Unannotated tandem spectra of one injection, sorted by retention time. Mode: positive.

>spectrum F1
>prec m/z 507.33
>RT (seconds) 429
[47.73:924]
[48.27:1549]
[96.60:924]
[127.04:1359]
[155.07:1114]
[186.09:1196]
[197.84:1033]
[200.10:924]
[232.12:1305]
[233.09:1196]
[243.13:1087]
[243.17:1820]
[247.09:1033]
[256.89:1033]
[262.09:1114]
[263.12:2256]
[268.13:1141]
[285.12:1033]
[289.13:951]
[291.15:1087]
[305.05:1413]
[342.87:924]
[355.21:1005]
[355.84:978]
[371.16:1305]
[381.19:1114]
[385.29:1087]
[401.16:1033]
[401.60:1005]
[412.36:1005]
[421.22:3125]
[436.29:1005]
[475.25:951]
[505.24:1222]
[505.35:1033]
[507.33:9999]

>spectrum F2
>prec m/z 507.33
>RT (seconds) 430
[54.77:714]
[98.03:787]
[125.05:824]
[127.06:861]
[137.13:989]
[142.06:751]
[155.07:1373]
[170.37:787]
[171.06:806]
[172.06:970]
[216.09:714]
[217.11:952]
[227.11:1117]
[243.11:1575]
[251.35:714]
[259.12:806]
[261.12:842]
[294.11:824]
[304.84:970]
[307.11:732]
[316.82:1025]
[331.18:1282]
[339.85:824]
[368.06:732]
[371.16:2417]
[372.17:915]
[374.84:732]
[381.18:751]
[401.33:769]
[421.21:842]
[421.23:787]
[422.22:1117]
[445.21:732]
[485.13:842]
[505.35:787]
[507.33:9999]

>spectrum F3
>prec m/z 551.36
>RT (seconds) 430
[111.04:1118]
[117.96:1151]
[127.03:1415]
[149.13:1415]
[172.07:1382]
[199.75:954]
[200.10:954]
[218.09:2829]
[232.09:1481]
[234.96:1283]
[235.15:1184]
[247.21:1776]
[251.87:1546]
[258.12:954]
[276.13:1184]
[284.46:888]
[288.14:1677]
[292.88:1415]
[303.15:1809]
[309.09:1118]
[357.15:1316]
[365.82:1184]
[371.15:1250]
[377.46:1118]
[414.17:1053]
[425.21:1020]
[465.25:2138]
[466.23:888]
[466.26:2040]
[503.19:1514]
[518.37:2138]
[549.50:987]
[551.10:1546]
[551.19:1053]
[551.35:9999]
[551.47:1217]

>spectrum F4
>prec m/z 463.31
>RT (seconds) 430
[61.58:2007]
[82.01:1315]
[111.04:1454]
[114.94:1142]
[127.03:1488]
[134.09:1522]
[194.93:1418]
[206.55:1592]
[209.07:1038]
[214.92:1384]
[233.12:1246]
[241.30:1107]
[244.12:1384]
[267.66:1107]
[269.10:1211]
[277.06:1177]
[297.01:1315]
[311.19:1142]
[336.13:1315]
[337.17:2595]
[338.18:1869]
[365.15:1246]
[365.18:1177]
[377.20:1246]
[392.22:1592]
[397.23:1003]
[399.28:1211]
[401.17:1418]
[419.17:1003]
[420.24:1765]
[423.16:1107]
[427.49:1038]
[448.67:1557]
[461.26:1177]
[463.30:9999]
[463.37:1488]

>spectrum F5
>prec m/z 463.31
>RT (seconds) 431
[66.39:523]
[72.37:677]
[78.39:535]
[111.04:963]
[112.06:642]
[127.03:499]
[128.04:677]
[134.10:511]
[155.07:487]
[157.08:487]
[183.28:690]
[188.08:476]
[200.13:606]
[205.05:535]
[216.08:606]
[219.13:511]
[237.11:594]
[263.97:499]
[282.87:523]
[291.02:499]
[333.21:571]
[333.61:559]
[335.24:547]
[337.15:856]
[338.16:535]
[338.88:476]
[365.05:499]
[369.41:547]
[372.22:487]
[377.18:1355]
[417.24:559]
[437.19:499]
[461.29:1046]
[461.32:713]
[463.30:9999]
[463.38:1046]

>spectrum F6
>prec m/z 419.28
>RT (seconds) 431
[49.07:796]
[60.33:951]
[63.49:973]
[96.10:796]
[111.03:907]
[127.03:907]
[135.00:752]
[139.53:840]
[142.05:1327]
[149.29:1017]
[171.06:686]
[179.11:863]
[183.14:730]
[193.92:1062]
[202.11:1261]
[203.05:863]
[208.97:686]
[222.91:752]
[249.56:730]
[267.09:951]
[281.46:708]
[288.93:885]
[292.13:1194]
[293.14:3274]
[310.19:708]
[323.74:774]
[333.17:1991]
[349.31:1150]
[359.04:1040]
[371.23:730]
[378.86:663]
[381.19:863]
[417.17:730]
[417.51:663]
[419.01:663]
[419.28:9999]

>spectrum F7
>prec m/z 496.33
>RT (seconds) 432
[111.04:2488]
[216.43:2040]
[224.09:1443]
[226.95:3581]
[245.01:2636]
[248.89:1294]
[281.10:1094]
[286.85:448]
[293.13:1891]
[299.79:1343]
[301.21:1294]
[313.27:1891]
[413.31:1692]
[494.30:1791]
[496.25:995]
[496.33:9999]

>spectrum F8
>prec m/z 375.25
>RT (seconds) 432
[76.27:1369]
[76.37:952]
[110.09:1608]
[118.87:2440]
[138.04:1548]
[171.70:1428]
[176.61:2500]
[185.09:1488]
[205.06:1548]
[217.90:2084]
[222.90:3034]
[241.05:1548]
[242.48:1488]
[246.94:952]
[249.11:3750]
[261.97:2500]
[269.07:2024]
[285.12:2558]
[299.17:2500]
[350.17:2084]
[373.21:1846]
[373.40:2739]
[375.13:1428]
[375.25:9999]

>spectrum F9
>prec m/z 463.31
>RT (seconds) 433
[53.99:1318]
[99.28:878]
[107.92:853]
[131.55:1188]
[134.09:930]
[140.96:904]
[164.06:775]
[194.87:1008]
[199.09:1033]
[201.08:1137]
[233.11:1395]
[284.88:827]
[315.66:904]
[331.20:749]
[332.17:801]
[337.18:853]
[339.06:1033]
[365.14:749]
[365.19:904]
[377.19:1318]
[378.19:775]
[383.15:1395]
[393.24:801]
[403.28:1008]
[419.18:853]
[419.48:853]
[420.18:775]
[422.16:853]
[440.65:1137]
[456.87:853]
[458.58:801]
[461.21:956]
[461.31:1111]
[461.40:1033]
[463.30:9999]
[463.39:878]

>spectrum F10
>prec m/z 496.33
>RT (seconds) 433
[109.10:3454]
[129.08:1583]
[138.46:1080]
[140.96:1870]
[147.16:3021]
[149.97:4389]
[158.96:3094]
[184.07:3669]
[222.90:1583]
[224.75:4102]
[225.09:3740]
[226.94:3956]
[230.08:1511]
[235.10:1080]
[237.75:2734]
[309.19:3238]
[319.70:3669]
[352.05:1080]
[356.85:2734]
[365.20:2159]
[367.18:2303]
[384.82:1583]
[396.87:2159]
[400.54:2159]
[427.16:3454]
[436.31:2517]
[441.13:2374]
[449.01:1223]
[492.21:2734]
[496.25:2374]
[496.32:9999]
[496.41:2303]

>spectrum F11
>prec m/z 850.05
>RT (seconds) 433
[94.87:2275]
[155.07:2895]
[159.85:2690]
[209.12:3034]
[286.99:2413]
[290.93:2895]
[348.90:3310]
[355.08:3310]
[371.17:5585]
[375.25:2483]
[386.84:2483]
[452.94:3034]
[472.95:2690]
[495.29:3242]
[500.98:3723]
[545.27:3242]
[564.57:2690]
[585.75:3034]
[616.10:2690]
[640.75:3379]
[640.85:2895]
[662.38:4206]
[675.99:4274]
[689.73:2345]
[698.14:2827]
[711.06:2759]
[715.39:2895]
[734.42:3654]
[759.69:2895]
[781.54:2413]
[782.30:2413]
[807.99:9999]
[808.10:2483]
[808.99:6274]
[813.33:2619]
[844.99:2345]

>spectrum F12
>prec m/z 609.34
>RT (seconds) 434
[110.91:1747]
[142.94:1078]
[193.06:1525]
[210.08:1041]
[233.07:1376]
[238.12:1561]
[266.14:1115]
[283.01:1003]
[301.22:1636]
[303.12:1376]
[312.87:1561]
[335.12:1487]
[338.96:1450]
[345.24:967]
[369.23:1376]
[383.21:1152]
[392.85:1263]
[399.25:1747]
[418.30:1450]
[420.76:1636]
[437.46:1152]
[445.27:1896]
[481.33:1784]
[515.18:1487]
[539.38:1821]
[543.73:1003]
[547.81:2119]
[552.84:1115]
[563.40:1525]
[579.10:1525]
[581.40:1376]
[607.39:1376]
[607.42:1784]
[609.34:9999]
[609.39:2824]
[609.60:1263]

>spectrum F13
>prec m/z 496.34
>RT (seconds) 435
[61.38:2084]
[82.68:2761]
[126.12:2396]
[135.08:2291]
[144.10:1146]
[181.10:989]
[196.07:2084]
[221.11:1562]
[226.95:1771]
[228.92:2084]
[237.03:2187]
[249.09:1094]
[250.08:1250]
[283.84:3020]
[309.18:2500]
[311.03:1875]
[331.20:1927]
[331.25:1459]
[333.87:1406]
[357.14:1875]
[357.49:1510]
[358.15:1771]
[361.16:2551]
[369.15:2187]
[370.88:1198]
[371.17:1875]
[380.41:2291]
[383.21:2084]
[401.15:2187]
[419.18:1406]
[421.18:1771]
[447.41:2656]
[477.27:2084]
[494.25:1615]
[494.51:2031]
[496.33:9999]

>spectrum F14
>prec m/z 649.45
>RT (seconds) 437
[138.09:1765]
[163.09:1882]
[180.76:2824]
[195.10:2235]
[215.09:1882]
[235.03:1765]
[240.91:2118]
[268.17:2059]
[276.93:2293]
[282.98:3471]
[295.14:2529]
[304.84:1882]
[311.13:2470]
[325.19:1765]
[330.90:1705]
[331.23:2529]
[347.14:1882]
[348.89:2118]
[352.85:2646]
[360.85:1765]
[364.84:1882]
[379.16:2529]
[381.28:2470]
[386.81:1765]
[390.17:2235]
[409.02:1999]
[422.25:2235]
[470.84:2176]
[522.78:1824]
[523.54:2118]
[566.73:2529]
[589.37:2470]
[646.08:1824]
[647.45:2293]
[649.35:1882]
[649.46:9999]

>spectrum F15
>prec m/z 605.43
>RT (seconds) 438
[133.10:1282]
[177.07:1352]
[199.09:1423]
[200.95:1388]
[236.48:1103]
[279.12:1317]
[294.17:1708]
[317.24:1103]
[320.39:1352]
[327.29:1601]
[333.07:1174]
[336.86:1067]
[352.93:1032]
[357.15:1388]
[359.18:1494]
[359.26:1317]
[361.24:1210]
[383.17:1494]
[384.16:1103]
[387.17:1246]
[417.33:1352]
[424.82:1993]
[433.35:1637]
[468.28:1388]
[515.39:1317]
[517.70:1743]
[524.88:1246]
[590.80:1210]
[591.29:1423]
[603.27:1423]
[603.39:1494]
[603.59:1850]
[605.06:2456]
[605.33:1459]
[605.43:9999]
[605.52:1921]

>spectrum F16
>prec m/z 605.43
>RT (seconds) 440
[77.03:1609]
[123.04:1399]
[128.95:1538]
[132.36:1817]
[144.58:1922]
[187.09:1294]
[210.07:1363]
[243.95:1294]
[251.25:1014]
[261.13:1084]
[264.13:1993]
[264.95:1538]
[264.98:1328]
[267.12:1573]
[308.87:1328]
[325.25:1468]
[351.28:1853]
[357.14:1084]
[359.15:1153]
[371.18:1714]
[375.24:1328]
[385.22:1294]
[420.86:1049]
[423.81:1958]
[425.17:1817]
[427.00:1433]
[467.21:1363]
[487.33:1049]
[500.63:1888]
[503.40:1468]
[511.92:1817]
[517.34:1609]
[561.36:1084]
[573.27:1119]
[603.34:1433]
[605.42:9999]

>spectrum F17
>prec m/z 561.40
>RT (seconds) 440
[46.61:1014]
[93.17:1343]
[161.07:986]
[194.40:931]
[216.92:1260]
[222.90:1014]
[223.90:1479]
[235.12:1096]
[253.78:904]
[291.08:986]
[326.19:1096]
[334.20:1178]
[337.79:986]
[343.15:1343]
[357.14:1836]
[364.95:959]
[375.24:1096]
[377.21:1096]
[414.56:931]
[417.28:1123]
[420.01:1096]
[425.14:876]
[433.28:876]
[445.33:1205]
[463.36:1041]
[480.24:959]
[501.33:931]
[521.25:1205]
[558.18:1014]
[559.27:850]
[559.33:931]
[559.40:1178]
[559.45:1069]
[561.09:850]
[561.40:9999]
[561.53:986]

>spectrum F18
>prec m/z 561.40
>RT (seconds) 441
[93.93:1092]
[147.04:895]
[169.31:721]
[171.06:961]
[179.10:895]
[199.09:721]
[220.94:939]
[222.90:742]
[222.95:742]
[225.05:764]
[237.11:764]
[272.91:1026]
[288.91:1987]
[290.11:1201]
[301.16:917]
[310.48:1070]
[322.87:961]
[327.97:808]
[331.89:917]
[347.22:851]
[357.14:1484]
[358.14:808]
[359.14:764]
[361.18:983]
[386.72:1201]
[389.96:742]
[407.24:742]
[461.26:873]
[466.40:829]
[471.34:721]
[503.42:873]
[515.31:961]
[544.44:1092]
[557.50:764]
[559.27:1026]
[561.39:9999]

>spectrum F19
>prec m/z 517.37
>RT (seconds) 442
[60.23:934]
[119.08:1338]
[191.32:959]
[198.96:884]
[200.17:631]
[235.09:884]
[249.18:1919]
[277.13:884]
[281.16:1187]
[284.88:682]
[285.67:884]
[304.91:1010]
[306.18:1010]
[317.09:1010]
[321.73:555]
[332.94:429]
[334.79:1136]
[336.23:833]
[361.61:682]
[397.77:1237]
[414.58:1540]
[421.24:1313]
[433.30:833]
[438.19:732]
[454.75:909]
[458.13:934]
[483.06:1413]
[497.36:581]
[499.36:1161]
[515.31:707]
[515.35:480]
[517.27:783]
[517.30:1338]
[517.31:606]
[517.37:9999]
[517.60:682]

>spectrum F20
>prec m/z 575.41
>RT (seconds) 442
[121.10:2534]
[159.99:2165]
[161.98:1843]
[162.95:1152]
[174.55:1752]
[196.00:1337]
[219.37:1152]
[243.94:1474]
[256.89:1106]
[269.01:1567]
[295.16:2212]
[312.89:1244]
[319.19:1612]
[321.24:1797]
[324.13:2442]
[342.87:1474]
[342.90:1152]
[361.27:1244]
[371.16:2627]
[371.26:1383]
[417.24:1889]
[420.22:1337]
[439.16:1705]
[440.82:1337]
[457.13:1198]
[463.30:2074]
[509.27:1936]
[510.27:1428]
[515.44:1244]
[519.78:1981]
[534.38:1474]
[544.25:1612]
[568.47:1106]
[573.42:1474]
[573.85:1981]
[575.41:9999]

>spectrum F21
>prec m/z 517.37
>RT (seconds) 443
[153.05:1095]
[175.00:1060]
[180.90:1025]
[194.12:1095]
[197.69:2333]
[202.35:954]
[221.87:1343]
[241.05:1236]
[251.13:1025]
[277.13:1555]
[278.54:1236]
[312.87:1555]
[328.41:1307]
[333.15:1131]
[335.77:1343]
[347.25:1095]
[349.21:1413]
[357.14:1378]
[362.85:1520]
[376.80:1095]
[380.07:1131]
[389.38:1095]
[402.35:1272]
[405.16:1802]
[405.82:1201]
[419.28:989]
[429.28:1449]
[459.27:1201]
[459.34:1378]
[471.26:954]
[485.35:1025]
[485.95:1166]
[515.33:1166]
[515.36:1025]
[515.70:1060]
[517.37:9999]

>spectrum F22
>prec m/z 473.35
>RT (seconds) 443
[47.77:774]
[103.27:929]
[135.00:796]
[162.25:929]
[172.69:1194]
[177.09:619]
[207.74:752]
[231.84:840]
[251.80:885]
[255.00:663]
[266.94:487]
[326.15:641]
[327.96:221]
[328.05:376]
[337.21:597]
[351.14:597]
[352.14:774]
[369.12:487]
[369.15:796]
[371.14:863]
[374.22:730]
[381.35:818]
[387.15:1128]
[387.31:995]
[403.20:929]
[405.12:686]
[406.16:730]
[407.16:663]
[408.52:398]
[423.13:686]
[423.17:752]
[425.14:929]
[454.40:243]
[456.31:553]
[465.97:310]
[473.35:9999]

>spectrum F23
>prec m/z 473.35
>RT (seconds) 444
[101.06:1959]
[107.15:878]
[135.00:1418]
[136.14:1351]
[171.85:1655]
[202.93:1047]
[211.08:1520]
[219.86:1418]
[234.15:709]
[239.44:1959]
[241.97:1149]
[251.02:1722]
[256.14:1554]
[264.91:946]
[276.02:1858]
[302.01:810]
[305.18:1317]
[325.86:1014]
[331.22:1588]
[348.26:1081]
[351.13:1858]
[352.79:709]
[354.49:676]
[362.90:1824]
[369.16:608]
[403.30:1115]
[405.17:1824]
[413.33:1047]
[428.18:1115]
[457.33:1149]
[464.21:1081]
[471.31:1014]
[471.34:1791]
[471.38:1588]
[473.35:9999]

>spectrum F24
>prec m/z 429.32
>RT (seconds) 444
[121.10:1181]
[134.10:1557]
[149.02:804]
[153.06:1507]
[155.09:879]
[165.08:1231]
[166.89:954]
[175.29:854]
[199.10:729]
[221.11:1231]
[244.26:427]
[274.26:1005]
[293.14:678]
[297.46:678]
[305.17:226]
[315.17:1105]
[359.14:477]
[371.16:1105]
[387.13:427]
[393.14:779]
[396.68:477]
[402.17:804]
[406.49:779]
[422.02:929]
[427.28:678]
[427.30:276]
[427.31:779]
[429.32:9999]

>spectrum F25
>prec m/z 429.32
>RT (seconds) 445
[122.24:813]
[151.04:714]
[157.61:1010]
[158.97:961]
[192.21:739]
[195.27:911]
[226.96:1452]
[226.99:911]
[230.24:1527]
[266.14:1330]
[285.15:887]
[300.88:887]
[311.30:936]
[312.32:911]
[328.38:1256]
[332.23:714]
[361.26:862]
[369.41:591]
[371.16:911]
[371.18:1133]
[387.16:591]
[390.16:394]
[412.46:739]
[415.33:542]
[425.12:320]
[426.65:246]
[426.88:246]
[427.18:1256]
[429.23:813]
[429.32:9999]
[429.59:345]

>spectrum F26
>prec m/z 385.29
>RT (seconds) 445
[71.51:983]
[144.58:873]
[173.24:917]
[192.10:677]
[199.43:1070]
[201.17:873]
[222.09:983]
[224.70:655]
[249.76:939]
[262.68:502]
[275.12:939]
[308.26:917]
[341.20:590]
[383.27:502]
[385.19:721]
[385.29:9999]
[385.43:568]

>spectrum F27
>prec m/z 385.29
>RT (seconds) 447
[105.08:975]
[157.09:1219]
[179.08:274]
[223.18:1525]
[264.07:2073]
[269.02:1067]
[271.10:1280]
[285.11:884]
[287.45:1097]
[297.09:1555]
[297.20:1402]
[299.99:579]
[314.22:732]
[324.33:1036]
[324.95:975]
[356.62:1067]
[358.97:1158]
[375.54:1250]
[379.27:1189]
[383.08:1189]
[383.32:945]
[385.20:1647]
[385.23:1097]
[385.29:9999]
[385.38:518]

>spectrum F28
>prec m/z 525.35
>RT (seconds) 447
[45.76:1683]
[88.23:1683]
[135.00:2754]
[217.09:1122]
[230.08:1786]
[248.98:2193]
[322.27:1632]
[371.16:2296]
[381.23:1990]
[383.84:714]
[399.28:3164]
[437.20:1122]
[449.83:867]
[456.41:1632]
[459.32:1837]
[475.00:1276]
[507.40:1837]
[522.33:1632]
[523.23:1224]
[525.35:9999]
[525.48:612]
[525.54:1531]

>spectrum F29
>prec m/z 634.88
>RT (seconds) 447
[111.46:3657]
[117.65:4702]
[158.96:6718]
[164.08:3879]
[210.05:2837]
[226.95:9999]
[227.96:3059]
[228.95:2462]
[257.14:2837]
[272.23:3283]
[276.13:3208]
[298.23:3134]
[335.22:3059]
[340.83:4253]
[345.23:3508]
[351.19:2910]
[359.16:2612]
[361.28:3134]
[362.92:3508]
[371.20:2910]
[372.17:3359]
[417.32:2910]
[488.34:2685]
[531.45:2536]
[557.35:3657]
[569.30:2536]
[571.35:3059]
[598.40:3283]
[599.39:4328]
[616.76:3806]
[631.25:2536]
[631.90:3208]
[633.15:4030]
[633.33:2910]
[634.54:2536]
[635.18:2685]

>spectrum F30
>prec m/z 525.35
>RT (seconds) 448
[80.17:1348]
[82.27:3332]
[123.07:2553]
[142.95:1915]
[185.88:2624]
[204.95:3332]
[214.11:922]
[313.20:2553]
[322.87:2481]
[335.19:3972]
[338.44:4821]
[354.32:2411]
[360.88:2695]
[381.30:2481]
[388.24:851]
[389.20:1135]
[494.20:3049]
[503.18:2411]
[522.35:1631]
[522.57:3689]
[523.27:3261]
[523.58:1986]
[525.14:2553]
[525.28:3049]
[525.35:9999]
[525.54:3403]

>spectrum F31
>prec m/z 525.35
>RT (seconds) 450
[49.53:1130]
[98.07:1913]
[135.00:1218]
[171.12:870]
[180.05:1609]
[197.11:1695]
[213.10:1913]
[215.09:1565]
[230.00:782]
[254.88:1565]
[277.14:1870]
[289.13:870]
[300.88:1391]
[322.87:1174]
[324.87:1565]
[331.20:1782]
[343.88:2522]
[347.24:1391]
[358.15:1305]
[371.16:1565]
[382.82:1826]
[390.28:1348]
[400.28:1651]
[401.18:1434]
[447.27:1522]
[453.16:1044]
[460.17:956]
[496.81:1913]
[507.24:1478]
[511.35:1305]
[516.80:1826]
[521.63:1261]
[523.25:1651]
[523.39:1218]
[525.19:2174]
[525.35:9999]

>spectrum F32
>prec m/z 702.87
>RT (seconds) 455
[59.25:3447]
[60.17:3103]
[82.40:4206]
[111.71:2827]
[146.66:2413]
[158.96:7172]
[226.95:9999]
[226.98:3723]
[251.10:2827]
[269.59:3310]
[312.90:2759]
[355.16:4069]
[357.14:2966]
[361.23:2483]
[371.16:2827]
[386.19:3379]
[409.14:2895]
[434.90:3034]
[447.31:3103]
[473.47:2966]
[507.13:2413]
[537.48:2966]
[537.50:2413]
[538.46:2690]
[538.50:2413]
[545.84:3242]
[551.36:2619]
[559.45:3103]
[565.13:2483]
[593.46:2483]
[657.46:2827]
[668.64:2895]
[699.46:4206]
[699.56:3034]
[700.57:2551]
[702.93:4069]

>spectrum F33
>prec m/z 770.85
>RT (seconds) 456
[60.86:2722]
[92.76:3037]
[130.51:3608]
[158.96:3859]
[158.98:2531]
[184.92:2785]
[211.90:2722]
[225.04:2279]
[226.95:9999]
[234.99:2849]
[235.14:2973]
[280.15:2405]
[295.12:2152]
[300.89:2405]
[343.84:2785]
[345.36:2722]
[362.21:2152]
[362.91:3227]
[371.17:2279]
[430.92:2785]
[445.35:2279]
[454.12:2341]
[468.74:3037]
[499.28:3291]
[513.32:2152]
[599.94:2279]
[613.55:2152]
[624.10:2722]
[624.50:3227]
[636.50:2405]
[663.02:2279]
[706.32:2279]
[707.49:2531]
[715.46:2279]
[767.48:2279]
[771.17:2973]

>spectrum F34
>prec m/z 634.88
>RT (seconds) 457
[90.98:4013]
[158.97:6547]
[166.09:3872]
[187.01:2605]
[213.12:3591]
[213.70:2956]
[226.95:9999]
[230.94:2464]
[233.17:3098]
[273.14:3381]
[275.13:2888]
[288.91:3942]
[291.16:3591]
[319.21:3169]
[344.84:2534]
[355.07:2888]
[371.16:2746]
[398.21:2817]
[409.20:2746]
[420.07:2534]
[427.25:2956]
[430.94:4155]
[461.29:2676]
[461.34:4155]
[499.19:2817]
[501.42:2676]
[501.46:3098]
[523.28:2676]
[543.52:3098]
[544.75:2534]
[551.37:2534]
[566.14:3449]
[598.44:2888]
[612.34:2888]
[631.41:4436]
[633.19:2605]

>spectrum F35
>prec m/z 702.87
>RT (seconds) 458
[62.76:2380]
[66.59:3510]
[95.36:2322]
[120.97:2440]
[125.02:2202]
[130.97:3034]
[136.07:2024]
[140.96:2739]
[158.96:9999]
[164.01:2500]
[177.13:3571]
[184.08:2142]
[215.09:2619]
[226.95:9286]
[227.00:3869]
[258.13:2500]
[269.02:2500]
[294.93:2917]
[303.14:2262]
[320.95:2500]
[353.26:1904]
[371.16:2084]
[372.17:2142]
[391.25:2262]
[415.75:2084]
[449.15:1964]
[460.42:2440]
[488.84:2322]
[533.46:1964]
[563.51:2202]
[569.12:2202]
[579.98:2739]
[592.48:2024]
[686.42:2739]
[688.47:3274]
[700.78:2024]

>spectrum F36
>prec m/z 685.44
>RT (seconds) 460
[54.80:1628]
[140.99:2697]
[158.96:2186]
[242.06:1675]
[245.15:2140]
[259.09:1628]
[264.93:1721]
[296.19:1814]
[311.12:1488]
[341.18:2512]
[349.87:2093]
[356.29:2186]
[359.02:2140]
[361.29:1628]
[371.16:6000]
[374.36:2512]
[385.34:2186]
[400.84:1581]
[406.29:1628]
[413.18:1628]
[425.21:1721]
[425.33:1907]
[441.22:2325]
[538.71:1628]
[544.31:1488]
[562.23:1675]
[564.27:1534]
[620.44:1628]
[638.87:2372]
[656.55:1675]
[674.60:1814]
[682.32:1814]
[683.48:1767]
[685.44:9999]
[685.57:1907]
[685.63:1907]

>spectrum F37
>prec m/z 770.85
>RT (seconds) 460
[93.85:2208]
[100.60:2208]
[107.05:2700]
[128.96:3496]
[158.93:2453]
[158.97:9813]
[168.82:2453]
[226.82:2208]
[226.95:9999]
[239.12:3130]
[291.15:2147]
[320.87:2208]
[347.48:2514]
[357.13:2208]
[359.26:2944]
[362.21:2331]
[362.94:2639]
[428.31:1963]
[430.90:2822]
[430.93:2453]
[459.40:2822]
[462.99:4111]
[471.12:2208]
[481.11:1963]
[488.01:2208]
[518.25:2822]
[522.30:2270]
[547.43:2270]
[630.53:2208]
[665.90:2883]
[669.59:2025]
[702.37:2147]
[712.74:4907]
[737.48:3130]
[763.74:2147]
[768.15:4172]

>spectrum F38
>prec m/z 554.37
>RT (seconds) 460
[128.95:1516]
[135.01:1844]
[155.96:1106]
[158.96:1394]
[165.05:1476]
[217.08:1681]
[249.18:1271]
[252.91:779]
[260.96:655]
[263.12:1434]
[305.70:1271]
[307.15:1394]
[311.13:1229]
[312.89:942]
[321.94:1639]
[357.15:1598]
[371.86:942]
[409.31:984]
[431.23:2171]
[462.31:1311]
[465.38:1476]
[481.43:1271]
[485.35:1926]
[515.96:1926]
[551.38:820]
[552.32:1066]
[552.39:1885]
[552.63:1271]
[554.37:9999]
[554.43:1968]
[554.53:574]

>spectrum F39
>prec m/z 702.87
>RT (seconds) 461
[46.68:2483]
[70.92:3423]
[71.69:3488]
[120.98:2617]
[145.99:3488]
[153.06:3222]
[158.96:9999]
[164.01:3488]
[178.13:2483]
[223.07:3222]
[226.95:8388]
[227.96:3222]
[249.15:3354]
[251.01:3154]
[258.10:3423]
[272.99:3623]
[294.96:2483]
[313.27:2954]
[357.15:2685]
[380.75:3423]
[401.19:2483]
[409.17:3088]
[430.90:2954]
[477.24:2483]
[509.31:2751]
[528.26:2685]
[537.48:2617]
[560.47:2483]
[625.50:3020]
[667.90:3154]
[677.81:2617]
[682.47:2751]
[699.54:2551]
[700.46:3020]
[700.94:2551]
[700.99:2617]

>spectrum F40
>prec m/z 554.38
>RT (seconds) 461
[115.97:2519]
[117.96:2276]
[233.13:3008]
[240.92:2195]
[244.89:2357]
[245.11:3820]
[245.89:2357]
[254.46:2927]
[269.11:2927]
[311.25:3496]
[313.21:2683]
[351.20:3984]
[358.23:2846]
[380.18:2439]
[387.22:2276]
[389.24:3901]
[405.26:2763]
[420.30:3984]
[424.99:3415]
[430.84:3740]
[444.77:3252]
[495.52:2602]
[495.63:2276]
[503.95:2602]
[509.22:3984]
[546.93:2439]
[551.37:2114]
[552.38:2439]
[552.66:2439]
[554.37:9999]
[554.49:3332]
[554.60:2357]

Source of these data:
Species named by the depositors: Actinomyces
Mass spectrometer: maXis
Dataset: ICBG Stuffs Upload
